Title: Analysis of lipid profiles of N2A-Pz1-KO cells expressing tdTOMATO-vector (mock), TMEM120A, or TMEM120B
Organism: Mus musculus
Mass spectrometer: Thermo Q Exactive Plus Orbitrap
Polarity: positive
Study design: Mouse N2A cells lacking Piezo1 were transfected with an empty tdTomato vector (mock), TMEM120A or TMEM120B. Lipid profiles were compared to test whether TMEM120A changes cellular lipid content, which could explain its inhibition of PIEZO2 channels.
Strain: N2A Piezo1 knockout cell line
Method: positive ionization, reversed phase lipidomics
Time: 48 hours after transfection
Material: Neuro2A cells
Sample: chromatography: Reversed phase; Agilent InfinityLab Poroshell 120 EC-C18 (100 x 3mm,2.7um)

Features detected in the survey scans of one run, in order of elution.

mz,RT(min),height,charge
269.2835,16.29,3.8e5,1
851.7089,16.29,3.2e5,1
709.6685,16.29,2.4e5,-
268.2995,16.29,2.3e5,-
593.5862,16.31,3.0e5,1
936.8221,16.31,2.5e5,1
768.6646,16.32,1.6e6,1
752.7119,16.32,1.0e6,1
638.6440,16.32,2.7e5,1
690.6031,16.32,2.2e5,1
615.5678,16.33,5.3e5,1
708.6645,16.33,3.1e5,-
915.7976,16.33,2.7e5,1
778.7275,16.35,4.0e5,1
592.6021,16.35,1.9e5,-
1013.8692,16.36,3.9e5,-
612.6186,16.36,2.8e5,-
566.5868,16.36,1.9e5,-
801.6936,16.38,1.0e6,-
927.8038,16.38,8.5e5,1
936.8577,16.38,4.3e5,1
227.2059,16.38,3.3e5,-
872.7690,16.39,1.4e6,1
866.8160,16.39,8.5e5,1
367.3355,16.39,4.8e5,-
868.7953,16.39,3.5e5,1
523.4717,16.39,2.4e5,-
803.7000,16.39,1.8e5,-
885.8595,16.40,3.7e5,-
894.8118,16.40,3.0e5,1
870.8234,16.40,2.2e5,-
856.8220,16.40,2.0e5,-
916.9007,16.40,1.8e5,-
859.8081,16.40,1.7e5,-
860.7687,16.42,5.9e5,-
923.7879,16.42,5.5e5,-
1038.8814,16.42,5.4e5,1
211.1933,16.42,4.8e5,-
570.5468,16.42,3.7e5,-
833.7460,16.42,2.8e5,-
